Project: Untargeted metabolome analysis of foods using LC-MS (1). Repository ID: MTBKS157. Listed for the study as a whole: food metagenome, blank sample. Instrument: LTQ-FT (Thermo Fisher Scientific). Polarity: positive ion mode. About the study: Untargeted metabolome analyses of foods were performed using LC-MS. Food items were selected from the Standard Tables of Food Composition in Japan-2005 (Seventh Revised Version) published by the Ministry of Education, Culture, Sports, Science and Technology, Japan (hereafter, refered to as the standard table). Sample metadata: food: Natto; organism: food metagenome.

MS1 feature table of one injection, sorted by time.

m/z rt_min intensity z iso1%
430.280 54.01 1.4e5 - -
717.247 54.01 1.3e5 - -
584.439 54.10 4.9e5 1 33
617.261 54.17 2.6e5 1 37
597.336 54.17 2.4e5 2 85
638.392 54.17 2.3e5 1 43
1140.540 54.17 2.1e5 1 53
651.303 54.20 2.8e5 1 42
1193.672 54.20 2.4e5 1 64
898.381 54.24 1.3e5 - -
1379.656 54.29 8.9e5 1 78
920.421 54.29 4.8e5 1 48
897.382 54.29 3.0e5 1 41
1263.643 54.29 2.6e5 1 73
1161.574 54.29 2.6e5 1 67
1271.119 54.29 1.8e5 - -
1128.707 54.29 1.5e5 - -
783.457 54.29 1.5e5 - -
564.351 54.29 1.4e5 2 64
683.508 54.35 4.3e5 1 44
915.493 54.35 1.5e5 1 57
1149.565 54.35 1.4e5 - -
787.439 54.41 3.3e5 2 83
734.317 54.45 4.2e5 1 40
1285.616 54.45 2.4e5 2 141
888.499 54.45 1.6e5 2 114
792.372 54.49 3.7e5 1 55
597.296 54.49 3.2e5 - -
379.124 54.49 2.8e5 - -
542.298 54.56 2.3e5 - -
809.277 54.56 2.3e5 - -
1200.585 54.56 1.6e5 - -
710.900 54.56 1.6e5 2 75
1140.207 54.65 1.2e6 3 187
1194.592 54.65 4.7e5 1 26
973.503 54.65 4.2e5 1 42
945.508 54.65 4.1e5 1 48
501.307 54.65 4.0e5 1 26
1146.546 54.65 2.5e5 - -
1146.219 54.65 2.5e5 - -
703.475 54.65 2.5e5 1 49
1133.575 54.65 2.1e5 2 110
1146.884 54.65 1.7e5 - -
1134.568 54.65 1.7e5 - -
1270.601 54.65 1.7e5 1 98
929.514 54.72 2.1e5 - -
584.439 54.72 1.5e5 - -
1293.615 54.78 1.1e6 2 142
765.370 54.78 3.6e5 1 39
462.297 54.78 2.5e5 1 32
1076.052 54.78 2.3e5 - -
1105.643 54.78 2.0e5 - -
796.357 54.78 1.7e5 - -
1396.152 54.84 1.2e6 1 44
706.838 54.84 2.0e5 2 84
289.092 54.84 1.8e5 - -
1177.584 54.90 8.2e5 2 127
412.269 54.90 1.8e5 1 20
1105.095 54.90 1.6e5 1 108
627.318 54.95 8.1e5 1 40
384.286 54.95 1.7e5 - -
683.508 55.01 1.0e6 1 42
471.259 55.01 1.7e5 2 56
649.287 55.01 1.7e5 - -
1164.226 55.01 1.7e5 - -
633.400 55.01 1.5e5 1 49
941.512 55.07 1.2e6 1 49
618.423 55.07 3.1e5 1 39
493.247 55.07 1.8e5 - -
598.381 55.07 1.7e5 - -
500.778 55.07 1.5e5 - -
1164.549 55.07 1.4e5 - -
1092.570 55.14 1.8e5 - -
717.491 55.19 2.2e5 1 51
1098.185 55.19 1.7e5 - -
1097.849 55.25 2.2e5 - -
1098.520 55.25 1.4e5 - -
1396.148 55.30 1.1e6 2 224
929.512 55.30 7.8e5 1 49
289.092 55.30 2.9e5 - -
1398.658 55.30 2.7e5 - -
496.281 55.36 1.5e5 - -
791.377 55.43 1.2e6 1 51
1161.574 55.43 1.2e6 1 70
783.454 55.43 1.0e6 1 45
1278.609 55.43 8.3e5 2 127
581.290 55.43 3.1e5 2 62
1337.638 55.43 1.7e5 1 77
897.383 55.50 9.9e5 1 52
698.827 55.50 4.6e5 1 17
1162.079 55.50 2.0e5 - -
529.324 55.50 1.9e5 - -
699.329 55.50 1.8e5 2 44
652.409 55.60 1.8e5 1 37
737.462 55.60 1.3e5 1 51
620.235 55.64 1.6e5 - -
973.503 55.64 1.4e5 1 61
813.465 55.69 1.3e6 1 51
1091.567 55.69 3.9e5 1 56
743.303 55.74 3.4e5 1 44
782.917 55.74 3.2e5 2 152
1075.571 55.74 3.0e5 1 66
1234.095 55.74 2.3e5 - -
1306.623 55.74 2.0e5 2 123
783.166 55.81 5.8e5 2 62
1033.523 55.81 2.5e5 1 56
1045.559 55.81 2.3e5 1 65
1089.583 55.81 1.9e5 - -
1043.552 55.81 1.4e5 3 145
1140.211 55.87 4.3e5 3 197
717.492 55.94 6.1e5 1 45
991.513 55.94 4.8e5 1 57
1453.654 55.94 4.4e5 1 73
1146.220 55.94 1.4e5 - -
542.298 56.07 1.3e5 - -
1379.653 56.11 6.3e5 1 78
1380.156 56.11 1.6e5 - -
496.281 56.15 1.6e5 - -
498.260 56.18 1.6e5 - -
1321.644 56.18 1.4e5 - -
627.318 56.23 6.7e5 1 40
606.259 56.23 3.7e5 1 35
610.322 56.23 1.7e5 1 34
680.197 56.29 4.3e5 1 37
911.502 56.29 3.3e5 1 49
1162.578 56.29 3.3e5 2 130
633.400 56.29 1.9e5 1 35
651.410 56.29 1.7e5 - -
1314.614 56.34 3.6e5 2 133
743.302 56.34 3.3e5 1 43
783.454 56.34 2.9e5 1 46
1234.094 56.34 1.7e5 1 40
421.134 56.41 3.7e5 1 20
554.763 56.41 2.3e5 2 50
777.287 56.46 1.5e5 - -
941.511 56.46 1.4e5 1 67
719.331 56.51 4.3e5 2 84
648.228 56.51 1.3e5 1 33
657.434 56.54 2.7e5 1 42
236.128 56.54 1.5e5 - -
404.254 56.60 4.4e5 1 27
899.505 56.60 2.6e5 1 63
1075.569 56.60 1.5e5 - -
653.366 56.60 1.3e5 1 43
973.501 56.65 1.2e6 1 58
724.395 56.65 2.6e5 2 88
846.571 56.75 3.3e5 1 53
745.282 56.75 2.1e5 1 51
957.507 56.80 8.2e5 1 56
717.850 56.80 2.8e5 2 77
1438.163 56.88 6.6e5 2 201
727.843 56.88 4.1e5 2 83
463.144 56.88 2.2e5 - -
778.356 56.88 1.6e5 2 83
606.260 56.95 4.6e5 1 34
285.076 57.07 1.2e6 1 18
1203.582 57.07 4.3e5 1 65
795.453 57.07 3.5e5 1 51
646.213 57.07 2.5e5 1 34
1381.133 57.07 1.7e5 - -
657.434 57.07 1.3e5 - -
1379.655 57.12 9.8e5 1 87
690.328 57.12 4.7e5 2 64
1380.161 57.12 4.1e5 2 210
1125.560 57.17 1.7e5 2 107
1091.566 57.17 1.6e5 1 62
1408.663 57.23 3.0e5 2 145
1438.164 57.26 4.9e5 1 53
745.282 57.26 2.8e5 1 46
289.092 57.26 2.7e5 1 11
638.353 57.32 4.4e5 2 62
1275.707 57.32 3.0e5 1 79
987.485 57.39 2.7e5 1 57
734.844 57.46 3.0e5 2 85
590.283 57.46 2.6e5 - -
588.340 57.46 1.5e5 - -
932.182 57.52 1.5e5 3 207
649.395 57.57 2.3e5 1 39
943.493 57.57 1.9e5 - -
697.522 57.57 1.7e5 1 41
631.385 57.57 1.5e5 - -
606.260 57.62 1.5e5 - -
1086.546 57.76 6.9e5 2 114
811.450 57.81 2.8e5 1 55
1337.134 57.81 1.8e5 - -
939.495 57.81 1.7e5 1 55
646.214 57.81 1.4e5 1 44
1188.578 57.89 1.1e6 2 128
1437.661 57.89 7.9e5 1 86
1335.624 57.89 2.7e5 2 147
1180.583 57.89 2.1e5 2 127
463.145 57.89 1.9e5 - -
1107.521 57.89 1.7e5 1 60
1438.169 57.89 1.6e5 1 48
731.506 57.95 2.1e5 1 44
971.484 58.01 2.6e5 1 63
740.402 58.06 4.3e5 1 47
646.302 58.06 3.2e5 2 64
1336.634 58.06 2.9e5 1 34
945.507 58.11 1.1e6 1 50
